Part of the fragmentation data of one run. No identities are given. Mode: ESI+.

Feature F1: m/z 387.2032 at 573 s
385.2943[10000]
203.1034[8861]
292.2011[6591]
181.1178[5793]
339.3436[5337]
385.2623[4886]
281.1485[3181]
384.1332[3181]
283.1496[2954]

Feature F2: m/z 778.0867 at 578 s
693.9927[10000]
778.0897[6460]
736.0299[4470]
117.0896[2467]
429.9497[1658]
265.0170[1445]
317.9375[1445]
737.0293[1379]
166.1310[1353]
694.9810[1339]
561.9799[1326]
297.9332[1247]
309.2790[1247]
291.2109[1194]
523.3815[1154]
157.1245[1088]
175.1355[1074]
269.2566[1061]
238.9516[1021]
116.0791[981]
449.9606[981]
292.2314[955]
287.9434[942]
327.2195[928]
425.3197[915]
396.3643[889]
427.9693[889]
328.9661[836]
163.1071[822]
262.1653[822]
317.2085[782]
541.9814[782]
388.0017[729]
441.1926[716]
257.1537[690]
445.9691[690]

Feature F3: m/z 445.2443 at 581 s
445.2425[10000]
443.3385[1790]
319.2736[1715]
308.1787[1520]
399.2396[1422]
388.2213[1396]
443.2278[1078]
443.2844[1078]
265.1956[1005]
377.2401[931]
393.2596[883]
359.0238[833]
347.3228[564]
113.0542[490]

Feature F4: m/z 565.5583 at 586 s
282.2812[10000]
310.3104[7810]
311.3159[2984]
281.2986[2310]
299.3018[2004]
109.1024[1656]
167.1614[1636]
532.5098[1615]
283.2830[1349]
225.1859[1309]
278.2925[1248]
239.2513[1206]
139.1124[1186]
328.3637[1186]
267.0432[1145]
507.3874[1084]
197.0648[1063]
191.0970[1043]
262.2504[1002]
273.0030[859]
308.3051[838]
323.1422[838]
547.5140[736]
550.4775[736]
563.4170[736]
328.2742[634]
562.4473[634]
546.1153[552]
552.5240[429]
327.3776[389]
484.9640[368]
271.9535[266]

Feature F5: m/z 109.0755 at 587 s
109.0752[10000]
108.0543[1371]

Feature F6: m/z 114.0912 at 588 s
114.0912[10000]
113.0566[1130]
114.0539[911]

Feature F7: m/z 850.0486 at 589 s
808.0007[10000]
850.0527[5000]
809.0005[1796]
675.9880[1550]
299.9342[535]
655.9718[532]
471.9637[369]
543.9455[366]
432.9281[343]
348.9913[330]
236.9556[323]
388.9706[317]
319.9269[313]
431.9517[307]
248.9190[291]
359.9492[284]
227.9299[281]
349.9786[271]
337.9398[268]
564.9689[264]
810.0078[264]
145.0880[255]
465.2744[255]
335.9460[251]
278.9417[245]
563.9639[245]
311.1831[238]
451.9507[235]
481.3410[225]
523.9493[225]
245.9315[222]
267.9558[222]
807.8736[222]
330.9975[219]
339.9185[219]
228.9209[212]

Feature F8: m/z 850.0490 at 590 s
807.9995[10000]
850.0501[4836]
808.9986[1792]
563.9721[887]
675.9791[756]
247.9340[303]
319.9323[303]
245.9426[297]
227.9310[294]
460.9875[279]
431.9503[276]
655.9694[276]
810.0219[270]
523.9447[267]
543.9614[255]
355.0733[246]
677.0029[237]
253.2212[226]
411.9509[214]
563.0306[211]
635.9899[208]
371.9370[205]
698.9251[205]
359.9441[202]

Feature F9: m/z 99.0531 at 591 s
99.0543[10000]
98.0708[4141]
99.0756[2795]
99.0891[2020]

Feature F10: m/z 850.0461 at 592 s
808.0058[10000]
850.0494[5156]
809.0055[2808]
675.9877[1561]
543.9622[977]
655.9681[806]
339.9427[702]
155.9791[588]
563.9822[579]
338.9425[541]
523.9510[541]
583.9850[522]
452.9548[474]
431.9466[427]
480.0027[413]
248.9175[346]
245.9377[337]
283.0117[337]
165.9420[323]
513.2781[323]
615.9896[299]
359.9337[289]
320.9198[280]
137.1285[275]
513.9250[275]
434.9418[270]
319.9384[266]
388.9737[266]
432.9719[266]
326.9592[256]
441.9883[256]
460.9776[251]
544.9725[251]
503.9473[247]
227.9340[242]
287.9464[242]

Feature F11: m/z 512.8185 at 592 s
510.3114[10000]
270.1460[2825]
235.1727[2690]
244.2270[2556]
226.2174[2197]
508.8218[1973]
249.1658[1929]
490.8139[1749]
495.4572[1659]
491.8134[1614]
413.2247[1570]
511.2549[1436]
379.7818[1211]
511.3109[942]
510.2393[628]

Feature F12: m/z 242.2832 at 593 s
242.2802[10000]
201.9760[789]
201.2035[768]
223.0955[640]
207.7949[405]

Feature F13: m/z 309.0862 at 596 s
268.0581[10000]
309.0860[8486]
270.0596[3218]
210.0112[2698]
229.0170[2256]
269.0627[1830]
245.0420[1530]
173.0426[1246]
253.0310[1167]
285.0565[915]
228.0148[899]
233.0100[867]
210.9990[851]
227.0255[804]
265.8646[804]
121.9697[757]
186.9885[757]
170.9753[742]
214.0193[726]
252.0549[631]
188.0087[599]
194.0884[552]
269.1291[316]
266.9010[284]
272.1363[205]

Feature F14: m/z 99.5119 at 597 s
99.5123[10000]
92.9406[1608]

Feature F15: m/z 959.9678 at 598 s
959.9733[10000]
139.1149[495]
227.1437[488]
812.9879[432]
195.0958[319]
758.5872[313]
384.7861[301]
344.8661[263]
290.9308[244]
683.7010[244]
554.7764[238]
262.9222[219]
945.2365[219]
378.8962[213]
408.1635[213]
814.6552[188]
912.7683[157]
461.1117[144]
827.9661[138]
957.9664[132]
301.8644[94]
929.5781[69]

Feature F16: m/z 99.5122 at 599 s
88.0039[10000]
90.9453[3394]
94.9402[2727]

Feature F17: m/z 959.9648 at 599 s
959.9756[10000]
239.1482[264]
402.8648[242]
277.7921[231]
566.7596[223]
714.9907[223]
288.0317[212]
958.0817[197]
325.2012[190]
545.9622[182]
210.9214[179]
522.7670[171]
693.9976[167]
930.4609[167]
812.5772[164]
395.9036[156]
358.8498[153]
355.2064[149]
454.9558[149]
392.0174[145]
528.0862[141]
683.8008[141]
282.8935[134]
713.9431[134]
876.8330[134]
465.1133[130]
559.0863[97]
563.9167[97]
628.7072[97]
948.5867[93]
111.0665[86]
592.3260[86]
880.4961[86]
833.0230[74]
841.4683[67]

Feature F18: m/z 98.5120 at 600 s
87.0038[10000]
90.9470[6143]
96.0074[4253]
81.9355[2113]
97.0083[1831]

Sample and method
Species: Homo sapiens
Instrument: maXis
Preparation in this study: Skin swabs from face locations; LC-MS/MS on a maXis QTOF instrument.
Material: facial skin swab
Time: day 14, 0 hours after use
Treatment: Colgate facial cleanser
Dataset: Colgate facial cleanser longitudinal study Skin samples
